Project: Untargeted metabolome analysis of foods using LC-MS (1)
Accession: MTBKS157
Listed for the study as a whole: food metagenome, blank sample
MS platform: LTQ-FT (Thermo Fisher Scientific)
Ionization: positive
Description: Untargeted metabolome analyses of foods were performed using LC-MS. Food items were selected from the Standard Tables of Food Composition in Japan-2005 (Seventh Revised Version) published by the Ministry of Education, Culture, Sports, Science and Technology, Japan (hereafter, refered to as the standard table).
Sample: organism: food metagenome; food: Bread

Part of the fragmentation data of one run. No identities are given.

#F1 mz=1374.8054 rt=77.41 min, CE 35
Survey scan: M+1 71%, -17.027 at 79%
{"mass": [616.890, 744.171, 1304.655, 1368.594], "I": [10, 15, 100, 21]}

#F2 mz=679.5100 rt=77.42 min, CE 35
{"mass": [365.716, 422.445, 441.450, 450.316, 468.559, 481.258, 496.328, 497.412, 499.423, 517.375, 589.543, 660.851, 661.644], "I": [36, 29, 35, 14, 11, 9, 53, 16, 11, 8, 21, 18, 100]}

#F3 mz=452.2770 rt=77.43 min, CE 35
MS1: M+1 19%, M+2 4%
{"mass": [311.312, 391.147, 434.193], "I": [43, 6, 100]}

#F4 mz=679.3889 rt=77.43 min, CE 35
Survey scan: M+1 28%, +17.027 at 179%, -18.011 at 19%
{"mass": [231.176, 329.180, 369.207, 480.742, 484.343, 487.320, 529.728, 531.798, 553.788, 605.326, 645.639, 672.676], "I": [29, 82, 42, 32, 68, 35, 34, 100, 49, 28, 97, 17]}

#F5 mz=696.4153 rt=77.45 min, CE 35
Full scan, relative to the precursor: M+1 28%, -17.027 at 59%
{"mass": [245.286, 263.261, 337.393, 355.174, 481.230, 499.294, 516.073, 516.878, 661.197, 677.640, 678.263, 678.919], "I": [6, 18, 25, 100, 3, 22, 5, 52, 15, 4, 6, 13]}

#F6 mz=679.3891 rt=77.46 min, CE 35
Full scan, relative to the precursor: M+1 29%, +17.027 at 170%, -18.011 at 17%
{"mass": [307.078, 320.386, 356.970, 379.252, 405.317, 456.984, 472.308, 478.539, 498.447, 501.747, 505.282, 549.907, 592.949, 606.130, 664.499, 671.723], "I": [42, 51, 55, 41, 54, 32, 18, 14, 32, 64, 65, 100, 15, 70, 14, 19]}

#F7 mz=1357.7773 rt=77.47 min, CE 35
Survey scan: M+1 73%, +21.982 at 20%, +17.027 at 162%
{"mass": [447.367, 888.420], "I": [100, 39]}

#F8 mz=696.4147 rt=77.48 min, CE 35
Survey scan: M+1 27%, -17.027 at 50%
{"mass": [263.196, 281.221, 337.184, 355.251, 481.060, 499.307, 516.210, 517.031, 661.366, 678.141, 678.890], "I": [20, 3, 34, 100, 2, 24, 20, 43, 12, 10, 18]}

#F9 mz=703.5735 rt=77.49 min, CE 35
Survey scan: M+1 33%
{"mass": [451.481, 463.847, 488.507, 539.501, 540.437, 541.431, 542.450, 622.575, 623.561, 626.600, 685.544], "I": [2, 4, 2, 7, 16, 31, 11, 2, 3, 5, 100]}

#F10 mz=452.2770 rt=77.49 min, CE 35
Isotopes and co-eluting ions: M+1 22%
{"mass": [311.347, 359.307, 391.190, 434.185], "I": [42, 3, 8, 100]}

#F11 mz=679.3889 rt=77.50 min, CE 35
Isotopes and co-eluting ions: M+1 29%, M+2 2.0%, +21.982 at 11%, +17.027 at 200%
{"mass": [320.342, 363.193, 368.356, 369.450, 401.001, 417.371, 467.708, 470.239, 480.581, 498.711, 517.328, 522.461, 523.530, 558.077, 562.207, 578.951, 621.599, 636.463, 648.315, 663.452, 668.024], "I": [38, 12, 28, 42, 17, 67, 68, 31, 23, 20, 18, 13, 22, 100, 31, 50, 51, 42, 39, 69, 34]}

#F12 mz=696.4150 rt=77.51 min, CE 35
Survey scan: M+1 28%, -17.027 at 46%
{"mass": [263.300, 299.271, 325.223, 328.348, 337.249, 355.168, 445.713, 463.398, 473.949, 488.860, 499.423, 516.539, 517.317, 641.706, 657.928, 661.254, 678.539, 679.201], "I": [17, 2, 2, 6, 29, 100, 3, 3, 3, 3, 29, 52, 9, 3, 3, 31, 2, 13]}

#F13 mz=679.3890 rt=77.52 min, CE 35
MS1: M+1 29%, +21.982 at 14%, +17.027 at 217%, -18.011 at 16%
{"mass": [302.162, 365.431, 388.310, 422.365, 450.439, 451.515, 468.389, 469.329, 474.039, 478.314, 493.112, 495.139, 497.402, 537.271, 565.756, 576.718, 633.075, 660.546, 661.302], "I": [14, 16, 18, 59, 50, 14, 96, 26, 54, 80, 40, 12, 43, 50, 80, 22, 12, 52, 100]}

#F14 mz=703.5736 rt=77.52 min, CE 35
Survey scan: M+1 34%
{"mass": [227.881, 451.218, 539.369, 540.683, 541.508, 542.475, 622.397, 626.384, 627.519, 685.470, 686.520], "I": [2, 11, 3, 8, 26, 23, 5, 7, 3, 100, 38]}

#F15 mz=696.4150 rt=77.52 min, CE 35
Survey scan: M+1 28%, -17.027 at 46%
{"mass": [218.968, 223.126, 245.309, 354.822, 397.470, 422.706, 423.396, 450.480, 455.257, 463.454, 499.447, 511.826, 516.286, 517.078, 517.733, 519.957, 549.466, 550.592, 566.171, 583.948, 611.384, 612.354, 618.433, 635.360, 636.258, 637.462, 661.064, 678.984], "I": [22, 28, 65, 74, 12, 28, 13, 46, 77, 38, 64, 61, 57, 38, 12, 66, 33, 25, 35, 50, 36, 49, 19, 19, 18, 50, 100, 61]}

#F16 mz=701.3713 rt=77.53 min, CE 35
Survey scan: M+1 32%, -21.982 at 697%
{"mass": [539.444, 540.499, 619.547, 683.243, 684.262], "I": [100, 13, 2, 14, 5]}

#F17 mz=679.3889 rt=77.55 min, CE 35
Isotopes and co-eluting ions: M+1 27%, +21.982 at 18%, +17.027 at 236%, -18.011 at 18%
{"mass": [186.986, 335.926, 367.289, 439.997, 441.514, 467.984, 478.319, 495.591, 496.478, 499.799, 577.578, 635.040, 637.077, 644.145, 648.392, 660.624, 661.254, 662.551], "I": [12, 24, 31, 12, 12, 46, 66, 17, 100, 16, 72, 21, 8, 37, 23, 59, 22, 36]}

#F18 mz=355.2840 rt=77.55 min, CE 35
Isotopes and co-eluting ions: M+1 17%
{"mass": [225.033, 245.264, 247.296, 263.160, 265.160, 281.083, 283.245, 299.188, 319.337, 337.227], "I": [2, 29, 7, 100, 22, 20, 2, 2, 3, 97]}

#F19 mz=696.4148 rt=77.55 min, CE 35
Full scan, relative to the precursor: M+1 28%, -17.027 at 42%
{"mass": [244.005, 245.165, 263.242, 265.020, 266.169, 282.088, 287.020, 337.327, 354.279, 355.195, 356.302, 369.413, 380.953, 397.397, 437.328, 468.535, 499.467, 516.397, 517.131, 517.742, 596.799, 626.492, 637.663, 659.242, 662.044, 678.767, 679.794, 680.550], "I": [4, 7, 29, 6, 8, 5, 3, 38, 7, 100, 92, 9, 5, 6, 6, 7, 37, 18, 21, 21, 5, 15, 10, 20, 28, 61, 24, 4]}

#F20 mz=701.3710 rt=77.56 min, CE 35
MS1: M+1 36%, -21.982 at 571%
{"mass": [539.422, 540.462, 683.265, 684.354], "I": [100, 15, 12, 4]}

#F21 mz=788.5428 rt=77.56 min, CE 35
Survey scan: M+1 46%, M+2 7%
{"mass": [603.510, 771.268], "I": [100, 7]}

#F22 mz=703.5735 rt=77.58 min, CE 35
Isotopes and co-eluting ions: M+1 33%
{"mass": [364.338, 539.560, 540.461, 541.505, 542.539, 622.533, 623.135, 626.535, 684.895, 685.581], "I": [6, 47, 100, 33, 4, 5, 3, 3, 11, 57]}

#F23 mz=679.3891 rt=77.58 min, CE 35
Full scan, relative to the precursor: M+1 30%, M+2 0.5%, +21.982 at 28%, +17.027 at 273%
{"mass": [261.244, 325.373, 334.977, 429.011, 431.260, 440.333, 450.421, 468.419, 474.346, 478.323, 479.302, 495.441, 496.543, 506.150, 538.131, 540.840, 550.480, 558.165, 563.072, 573.099, 580.434, 591.375, 593.438, 596.453, 597.842, 617.046, 660.414, 661.399], "I": [22, 15, 12, 10, 13, 87, 34, 16, 16, 66, 23, 33, 100, 16, 19, 49, 18, 22, 19, 26, 30, 14, 51, 30, 27, 12, 41, 12]}

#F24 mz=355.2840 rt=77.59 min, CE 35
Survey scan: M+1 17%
{"mass": [245.256, 247.227, 263.230, 265.233, 281.111, 283.266, 299.083, 319.275, 337.263], "I": [31, 9, 88, 21, 21, 2, 3, 3, 100]}

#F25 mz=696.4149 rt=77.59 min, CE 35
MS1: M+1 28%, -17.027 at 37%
{"mass": [321.060, 337.416, 338.361, 355.140, 356.230, 381.041, 422.234, 430.326, 450.769, 455.301, 499.726, 511.190, 516.602, 517.729, 550.953, 555.390, 579.528, 608.069, 615.820, 619.393, 636.501, 651.358, 652.350, 661.395, 662.394, 678.408, 679.372, 680.227], "I": [6, 39, 22, 84, 100, 11, 5, 3, 13, 9, 11, 7, 35, 78, 7, 5, 22, 5, 23, 10, 6, 15, 12, 16, 62, 57, 40, 24]}

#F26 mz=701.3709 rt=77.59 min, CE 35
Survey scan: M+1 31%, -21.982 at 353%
{"mass": [539.433, 540.422, 683.232, 684.311], "I": [100, 17, 13, 4]}

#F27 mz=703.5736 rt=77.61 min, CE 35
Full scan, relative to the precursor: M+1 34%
{"mass": [339.277, 364.208, 366.294, 450.696, 451.494, 463.183, 506.490, 509.294, 532.556, 539.454, 540.445, 541.384, 577.907, 622.391, 623.055, 626.586, 684.220, 685.473, 686.572], "I": [12, 10, 3, 5, 6, 3, 7, 4, 4, 40, 88, 58, 4, 18, 4, 8, 3, 100, 4]}

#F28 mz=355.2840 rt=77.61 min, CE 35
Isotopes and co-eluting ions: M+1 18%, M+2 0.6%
{"mass": [164.955, 245.222, 247.214, 263.152, 265.280, 281.178, 299.257, 319.329, 337.233], "I": [4, 30, 6, 86, 20, 16, 2, 3, 100]}

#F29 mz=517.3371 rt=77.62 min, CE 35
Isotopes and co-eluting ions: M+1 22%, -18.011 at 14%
{"mass": [169.208, 257.142, 330.103, 355.202, 359.259, 359.907, 371.333, 373.282, 389.481, 390.204, 404.201, 405.743, 407.456, 421.458, 428.688, 463.445, 467.462, 481.456, 483.540, 499.283, 508.020], "I": [3, 3, 3, 30, 11, 22, 4, 21, 3, 2, 4, 2, 7, 2, 3, 4, 4, 11, 5, 100, 11]}

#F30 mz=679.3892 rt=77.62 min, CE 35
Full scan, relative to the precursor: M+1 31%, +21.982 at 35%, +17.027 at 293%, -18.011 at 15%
{"mass": [227.898, 340.079, 419.011, 423.391, 441.394, 451.355, 497.453, 503.955, 505.146, 575.603, 580.362, 619.322, 619.977, 661.573, 662.625, 663.518], "I": [32, 60, 33, 32, 71, 29, 21, 80, 49, 18, 15, 100, 27, 32, 39, 71]}

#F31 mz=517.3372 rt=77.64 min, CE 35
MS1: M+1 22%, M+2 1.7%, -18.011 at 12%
{"mass": [211.942, 263.066, 278.835, 295.110, 302.178, 320.152, 327.378, 355.130, 360.403, 365.045, 371.425, 373.283, 407.338, 414.312, 433.234, 439.417, 454.785, 463.360, 469.419, 475.339, 481.332, 482.367, 487.405, 499.347, 507.278], "I": [4, 4, 4, 5, 2, 3, 5, 27, 9, 4, 8, 37, 12, 5, 2, 3, 3, 11, 2, 3, 22, 4, 5, 100, 4]}

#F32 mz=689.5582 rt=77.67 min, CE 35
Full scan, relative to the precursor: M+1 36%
{"mass": [251.062, 268.764, 376.312, 425.274, 426.312, 506.468, 525.995, 528.410, 547.521, 568.157, 598.309, 612.741, 658.378, 670.922, 671.612, 678.388], "I": [3, 2, 4, 3, 4, 4, 3, 5, 2, 5, 3, 15, 3, 26, 100, 3]}

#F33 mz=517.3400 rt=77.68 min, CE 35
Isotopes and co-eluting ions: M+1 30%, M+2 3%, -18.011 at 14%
{"mass": [177.141, 214.968, 245.199, 281.018, 288.234, 348.214, 353.373, 355.237, 355.935, 366.797, 373.141, 379.367, 394.415, 401.190, 408.941, 411.249, 425.476, 427.174, 431.176, 435.936, 444.020, 445.108, 456.976, 466.043, 467.892, 481.284, 499.248, 507.502], "I": [3, 3, 2, 4, 6, 3, 5, 33, 3, 4, 28, 5, 2, 3, 7, 7, 11, 4, 14, 25, 10, 5, 5, 5, 4, 8, 100, 10]}

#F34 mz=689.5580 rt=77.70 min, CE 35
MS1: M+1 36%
{"mass": [376.380, 433.318, 488.496, 560.156, 612.957, 671.466], "I": [2, 2, 4, 2, 4, 100]}

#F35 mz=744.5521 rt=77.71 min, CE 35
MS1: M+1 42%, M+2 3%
{"mass": [603.579, 727.243], "I": [100, 19]}

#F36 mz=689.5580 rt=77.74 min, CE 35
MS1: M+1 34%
{"mass": [375.250, 377.454, 392.419, 451.732, 515.905, 530.891, 541.006, 612.896, 671.429], "I": [4, 3, 4, 3, 3, 4, 3, 2, 100]}

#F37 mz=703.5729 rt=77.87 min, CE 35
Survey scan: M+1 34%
{"mass": [364.176, 539.365, 541.501, 626.411, 685.447, 686.526, 687.378], "I": [6, 2, 8, 6, 100, 21, 2]}

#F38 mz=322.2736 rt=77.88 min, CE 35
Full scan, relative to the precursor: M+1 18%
{"mass": [127.984, 135.081, 142.107, 149.067, 157.882, 160.981, 173.211, 177.046, 200.146, 212.082, 214.235, 215.268, 219.080, 224.181, 226.126, 228.230, 238.210, 240.169, 252.271, 256.114, 261.249, 263.325, 266.282, 279.302, 280.265, 287.228, 304.347, 305.357], "I": [5, 5, 2, 4, 7, 3, 3, 9, 14, 3, 5, 4, 3, 4, 6, 5, 7, 10, 13, 2, 100, 12, 9, 8, 5, 5, 56, 50]}

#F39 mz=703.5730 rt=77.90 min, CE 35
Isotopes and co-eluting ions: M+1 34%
{"mass": [450.425, 538.104, 541.665, 542.548, 626.657, 627.430, 632.170, 644.545, 685.552, 686.401, 687.651, 689.850], "I": [3, 3, 3, 8, 31, 3, 5, 4, 100, 62, 5, 3]}

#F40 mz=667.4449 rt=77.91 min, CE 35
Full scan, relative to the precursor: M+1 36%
{"mass": [223.042, 335.350, 353.232, 649.379], "I": [9, 2, 100, 2]}

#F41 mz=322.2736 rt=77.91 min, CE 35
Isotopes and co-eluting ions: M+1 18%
{"mass": [122.959, 132.925, 142.074, 158.081, 162.993, 172.077, 173.073, 177.124, 186.023, 198.152, 200.080, 212.161, 224.137, 226.072, 228.033, 238.243, 240.189, 243.191, 245.272, 252.107, 261.187, 263.186, 266.044, 304.323], "I": [2, 3, 3, 8, 5, 3, 5, 9, 5, 2, 5, 2, 6, 4, 3, 5, 5, 60, 7, 5, 100, 11, 3, 62]}

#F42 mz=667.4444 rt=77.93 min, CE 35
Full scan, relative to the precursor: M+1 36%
{"mass": [223.145, 240.861, 353.229, 649.408], "I": [9, 2, 100, 2]}

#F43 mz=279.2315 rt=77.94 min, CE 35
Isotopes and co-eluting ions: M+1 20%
{"mass": [95.028, 108.979, 113.044, 123.048, 130.933, 132.970, 135.086, 137.000, 146.995, 149.120, 151.077, 158.973, 161.112, 163.150, 165.134, 167.055, 173.089, 177.142, 181.078, 187.204, 191.113, 194.936, 205.053, 209.170, 223.180, 233.199, 243.187, 261.294], "I": [5, 6, 5, 6, 5, 8, 5, 9, 9, 10, 13, 5, 4, 15, 20, 5, 12, 6, 9, 8, 6, 8, 7, 20, 7, 12, 41, 100]}

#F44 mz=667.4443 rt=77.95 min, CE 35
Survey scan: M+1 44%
{"mass": [223.134, 335.277, 353.253], "I": [11, 2, 100]}

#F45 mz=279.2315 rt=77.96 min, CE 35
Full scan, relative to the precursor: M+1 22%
{"mass": [94.995, 108.941, 112.922, 122.940, 131.125, 132.988, 135.095, 137.103, 147.063, 149.084, 151.038, 161.086, 163.031, 165.155, 167.162, 173.136, 177.074, 179.138, 181.094, 187.204, 191.157, 195.126, 204.993, 209.073, 223.137, 233.273, 243.283, 261.196], "I": [8, 11, 7, 9, 5, 10, 5, 15, 10, 11, 12, 6, 15, 16, 7, 15, 8, 6, 9, 5, 7, 9, 8, 22, 11, 12, 42, 100]}

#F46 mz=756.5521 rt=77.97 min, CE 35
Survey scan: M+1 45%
{"mass": [262.198, 332.186, 433.522, 496.354, 502.573, 554.585, 558.640, 602.388, 614.602, 615.772, 620.360, 626.438, 689.230, 696.467, 697.380, 710.410, 715.490, 720.050, 721.802, 725.879, 738.357, 741.635], "I": [100, 14, 13, 5, 32, 25, 21, 20, 29, 20, 14, 14, 14, 20, 7, 17, 33, 12, 88, 24, 41, 9]}

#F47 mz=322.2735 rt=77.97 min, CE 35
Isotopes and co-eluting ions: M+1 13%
{"mass": [122.941, 142.122, 144.109, 158.147, 161.050, 163.047, 172.116, 173.196, 175.004, 177.177, 186.182, 200.191, 212.247, 219.102, 224.205, 226.283, 228.274, 238.239, 243.155, 245.267, 252.291, 261.267, 263.131, 263.841, 266.273, 279.206, 304.257, 305.319], "I": [3, 3, 3, 8, 2, 5, 5, 2, 3, 3, 7, 4, 5, 2, 3, 2, 4, 10, 36, 3, 4, 100, 17, 4, 10, 4, 51, 36]}

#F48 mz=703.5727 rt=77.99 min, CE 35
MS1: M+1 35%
{"mass": [364.217, 540.575, 541.408, 570.102, 626.500, 667.191, 685.583], "I": [18, 4, 3, 2, 7, 3, 100]}

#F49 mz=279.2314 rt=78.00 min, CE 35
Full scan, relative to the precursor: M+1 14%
{"mass": [95.044, 109.060, 112.919, 123.042, 132.959, 135.090, 136.955, 147.082, 149.119, 151.081, 159.085, 161.122, 163.082, 165.056, 167.093, 173.137, 177.156, 179.009, 181.109, 187.186, 191.006, 195.125, 205.100, 209.178, 223.023, 233.160, 243.199, 261.202], "I": [7, 8, 9, 9, 7, 5, 12, 8, 11, 12, 6, 5, 13, 19, 7, 11, 8, 4, 9, 5, 7, 10, 6, 17, 8, 11, 42, 100]}

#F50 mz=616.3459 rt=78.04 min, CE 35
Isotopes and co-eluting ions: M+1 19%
{"mass": [220.107, 268.080, 285.987, 304.052, 313.281, 514.427, 532.227, 562.335, 580.170, 598.190], "I": [21, 9, 20, 23, 5, 4, 56, 5, 34, 100]}

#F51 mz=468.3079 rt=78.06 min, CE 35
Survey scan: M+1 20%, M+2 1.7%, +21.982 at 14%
{"mass": [183.997, 450.374], "I": [95, 100]}
